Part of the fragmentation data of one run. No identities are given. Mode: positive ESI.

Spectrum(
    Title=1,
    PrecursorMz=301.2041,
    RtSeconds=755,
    mz_array=[95.0860, 105.0687, 107.0877, 125.1347, 131.0845, 132.0848, 133.0656, 153.1286, 186.1376, 257.1916],
    intensity_array=[20.1, 21.6, 15.7, 14.0, 57.5, 13.9, 100.0, 15.4, 20.3, 17.6]
)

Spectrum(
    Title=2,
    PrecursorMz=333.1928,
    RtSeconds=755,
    mz_array=[95.0841, 137.0602, 161.0607, 161.1298, 233.1510, 269.1885, 287.2003, 288.2032, 289.2162, 315.1960],
    intensity_array=[10.9, 11.1, 11.4, 12.8, 16.2, 13.6, 100.0, 18.6, 17.2, 13.7]
)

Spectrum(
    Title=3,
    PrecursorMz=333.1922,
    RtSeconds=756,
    mz_array=[133.1004, 137.0564, 147.0808, 163.0774, 233.1526, 269.1885, 287.2010, 288.2035, 289.2180, 317.2086],
    intensity_array=[13.8, 14.7, 12.7, 13.7, 23.5, 18.3, 100.0, 20.7, 20.1, 24.7]
)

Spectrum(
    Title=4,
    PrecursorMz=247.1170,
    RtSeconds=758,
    mz_array=[83.0482, 84.0513, 85.0640, 95.0128, 99.0411, 119.0835, 121.1003, 121.1307, 128.0735, 147.0756],
    intensity_array=[100.0, 6.4, 24.1, 96.5, 11.2, 7.1, 18.8, 7.2, 7.9, 8.5]
)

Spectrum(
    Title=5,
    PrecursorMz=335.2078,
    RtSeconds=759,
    mz_array=[95.0854, 107.0830, 133.1021, 147.1177, 161.1307, 233.1516, 235.1656, 271.2089, 289.2150, 317.2159],
    intensity_array=[44.4, 45.9, 56.2, 44.8, 48.7, 48.6, 37.7, 35.5, 100.0, 40.8]
)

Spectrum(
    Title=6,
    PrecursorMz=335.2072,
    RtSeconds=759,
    mz_array=[95.0850, 107.0851, 119.0856, 133.1020, 147.1181, 159.1162, 161.1298, 271.2066, 289.2176, 317.2101],
    intensity_array=[51.6, 62.6, 54.5, 58.3, 55.8, 76.0, 47.5, 59.3, 100.0, 53.5]
)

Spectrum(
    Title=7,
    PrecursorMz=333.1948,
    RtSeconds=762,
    mz_array=[163.0755, 164.0779, 165.0886, 190.0987, 217.1218, 287.1967, 289.2154, 315.1941, 316.1979, 317.2039],
    intensity_array=[91.1, 23.3, 22.4, 17.1, 36.2, 26.3, 26.7, 100.0, 26.7, 16.6]
)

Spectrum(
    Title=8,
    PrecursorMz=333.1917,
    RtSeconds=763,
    mz_array=[161.0594, 163.0746, 190.0981, 191.1051, 217.1212, 287.2030, 289.2145, 315.1955, 316.1978, 317.2050],
    intensity_array=[13.2, 77.5, 21.2, 15.0, 60.6, 23.1, 24.1, 100.0, 23.4, 11.7]
)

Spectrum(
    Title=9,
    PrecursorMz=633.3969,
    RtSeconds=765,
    mz_array=[133.0648, 147.0798, 157.1177, 161.0936, 171.1376, 281.1898, 299.2003, 317.2100, 318.2103, 319.2163],
    intensity_array=[11.2, 19.4, 5.8, 8.8, 9.6, 4.4, 8.8, 100.0, 24.6, 6.7]
)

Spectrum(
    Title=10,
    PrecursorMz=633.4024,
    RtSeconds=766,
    mz_array=[133.0654, 147.0801, 161.0951, 171.1358, 299.1984, 299.2458, 317.2105, 318.2161],
    intensity_array=[17.0, 15.3, 6.5, 7.9, 12.2, 4.2, 100.0, 24.2]
)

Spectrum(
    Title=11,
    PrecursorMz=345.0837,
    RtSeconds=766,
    mz_array=[281.0454, 282.0483, 284.0649, 287.0544, 312.0611, 313.0677, 315.0503, 329.0675, 330.0731, 331.0774],
    intensity_array=[53.2, 11.4, 8.6, 41.4, 100.0, 19.3, 40.8, 67.0, 98.6, 22.5]
)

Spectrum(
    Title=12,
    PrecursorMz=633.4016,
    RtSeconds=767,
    mz_array=[133.0641, 147.0813, 148.0872, 161.0953, 171.1399, 299.2007, 317.2113, 318.2152, 319.2179],
    intensity_array=[14.4, 24.0, 4.8, 5.4, 5.0, 11.6, 100.0, 24.5, 5.9]
)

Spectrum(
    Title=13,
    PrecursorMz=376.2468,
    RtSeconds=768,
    mz_array=[209.1268, 275.1825, 292.2021, 292.2540, 293.1846, 293.2711, 294.1841, 302.1844, 303.1877, 358.2509],
    intensity_array=[42.0, 29.0, 94.1, 21.1, 89.8, 20.2, 22.2, 100.0, 21.3, 22.9]
)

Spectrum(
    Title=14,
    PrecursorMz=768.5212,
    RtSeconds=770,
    mz_array=[376.2588, 377.2594, 393.2851, 394.2813, 395.2751],
    intensity_array=[100.0, 23.7, 76.4, 24.5, 4.3]
)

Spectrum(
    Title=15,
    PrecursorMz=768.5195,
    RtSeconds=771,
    mz_array=[376.2586, 377.2586, 393.2883, 394.2849, 395.2900],
    intensity_array=[100.0, 23.0, 69.2, 27.8, 5.1]
)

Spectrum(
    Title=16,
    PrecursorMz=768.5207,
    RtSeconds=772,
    mz_array=[274.7413, 376.2605, 377.2649, 381.2084, 393.2828, 394.2806, 395.2947, 436.3222],
    intensity_array=[5.3, 100.0, 27.9, 4.7, 82.3, 25.6, 8.8, 4.4]
)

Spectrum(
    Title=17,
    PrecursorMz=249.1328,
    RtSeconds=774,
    mz_array=[83.0496, 85.0643, 93.0685, 95.0128, 96.0171, 99.0447, 119.0846, 121.1015, 147.0787, 165.0876],
    intensity_array=[17.3, 10.6, 9.2, 100.0, 5.5, 11.7, 10.0, 14.9, 20.9, 7.6]
)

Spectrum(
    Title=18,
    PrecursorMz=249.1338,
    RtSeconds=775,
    mz_array=[81.0685, 83.0497, 85.0643, 93.0683, 95.0129, 96.0145, 99.0434, 119.0836, 121.1020, 147.0801],
    intensity_array=[5.6, 25.9, 11.9, 6.1, 100.0, 7.2, 5.9, 7.0, 11.0, 18.4]
)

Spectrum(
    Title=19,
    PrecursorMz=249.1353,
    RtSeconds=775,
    mz_array=[79.0540, 83.0488, 91.0539, 93.0696, 95.0126, 96.0169, 119.0853, 121.0989, 147.0801],
    intensity_array=[4.7, 34.9, 4.0, 5.0, 100.0, 4.2, 9.0, 10.6, 25.7]
)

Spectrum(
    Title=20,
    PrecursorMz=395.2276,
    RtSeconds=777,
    mz_array=[99.0423, 113.0606, 131.0884, 149.1141, 219.1687, 299.1969, 376.2604, 376.4315, 377.2628, 378.2619],
    intensity_array=[6.3, 27.1, 6.3, 6.5, 6.3, 12.8, 100.0, 7.2, 53.6, 6.6]
)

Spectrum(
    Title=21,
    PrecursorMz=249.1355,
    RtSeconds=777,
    mz_array=[83.0488, 93.0689, 95.0129, 96.0163, 119.0848, 121.1004, 129.0699, 147.0805],
    intensity_array=[30.3, 4.4, 100.0, 5.6, 5.8, 7.1, 4.3, 19.8]
)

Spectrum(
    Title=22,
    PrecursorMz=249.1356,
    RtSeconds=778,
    mz_array=[83.0488, 93.0694, 95.0128, 96.0166, 119.0855, 121.1015, 129.0692, 147.0796],
    intensity_array=[33.5, 4.1, 100.0, 4.8, 6.8, 7.1, 4.0, 22.7]
)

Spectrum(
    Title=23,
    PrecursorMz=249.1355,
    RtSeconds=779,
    mz_array=[83.0490, 95.0129, 96.0162, 119.0849, 121.1002, 129.0705, 147.0808],
    intensity_array=[33.7, 100.0, 4.5, 6.9, 8.2, 4.4, 20.9]
)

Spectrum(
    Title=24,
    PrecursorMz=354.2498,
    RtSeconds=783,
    mz_array=[113.0959, 133.1022, 135.1144, 136.1161, 175.1451, 177.1317, 193.1590, 194.1574, 291.2309, 301.2151],
    intensity_array=[13.4, 35.0, 8.4, 9.7, 29.7, 9.5, 100.0, 23.2, 9.2, 13.7]
)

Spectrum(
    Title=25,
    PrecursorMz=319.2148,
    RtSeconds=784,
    mz_array=[95.0868, 119.0843, 133.1017, 147.0793, 148.0833, 149.0970, 175.1474, 193.1593, 273.2166, 317.2070],
    intensity_array=[8.7, 13.5, 8.4, 100.0, 26.8, 8.6, 9.3, 10.0, 15.4, 12.4]
)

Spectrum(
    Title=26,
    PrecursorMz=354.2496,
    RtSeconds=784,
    mz_array=[109.0971, 113.0951, 133.1006, 175.1474, 193.1577, 194.1584, 273.2517, 283.2128, 301.2144, 319.2276],
    intensity_array=[4.6, 6.8, 25.1, 19.4, 100.0, 10.4, 4.8, 6.0, 6.2, 9.5]
)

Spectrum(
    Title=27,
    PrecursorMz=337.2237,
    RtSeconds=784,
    mz_array=[95.0872, 113.0947, 133.1015, 149.0938, 151.1139, 173.1324, 175.1460, 193.1592, 194.1690, 301.2379],
    intensity_array=[11.2, 14.5, 38.3, 10.0, 10.0, 12.9, 55.2, 100.0, 15.8, 10.0]
)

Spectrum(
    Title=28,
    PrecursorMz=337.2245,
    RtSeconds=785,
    mz_array=[95.0867, 119.0825, 133.1006, 135.1212, 147.0807, 151.1093, 159.1166, 163.1424, 175.1489, 193.1578],
    intensity_array=[11.1, 11.9, 43.4, 13.2, 13.6, 17.4, 9.9, 10.5, 34.7, 100.0]
)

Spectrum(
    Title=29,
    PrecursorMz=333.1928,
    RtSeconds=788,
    mz_array=[107.0846, 131.0858, 133.1038, 147.1129, 173.1358, 203.1419, 271.2033, 281.1902, 299.1969, 317.2108],
    intensity_array=[13.9, 13.2, 16.8, 15.0, 13.8, 27.3, 18.5, 15.9, 100.0, 16.7]
)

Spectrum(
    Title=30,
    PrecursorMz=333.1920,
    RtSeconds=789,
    mz_array=[95.0840, 97.0992, 119.0848, 121.1022, 133.1020, 149.0946, 203.1403, 271.2048, 299.1986, 315.1901],
    intensity_array=[11.6, 11.0, 18.3, 13.7, 12.4, 15.6, 21.4, 29.1, 100.0, 11.1]
)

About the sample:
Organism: Eremophila macmillaniana
Mass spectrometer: micrOTOF-Q II
Preparation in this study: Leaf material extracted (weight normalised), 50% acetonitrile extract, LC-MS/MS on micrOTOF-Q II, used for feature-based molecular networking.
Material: leaf extract
Phylogenetic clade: h11
Setting: eremean
Dataset: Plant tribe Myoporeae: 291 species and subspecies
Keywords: Eremophila, Scrophulariaceae, Myoporeae, diterpenoid, serrulatane, viscidane
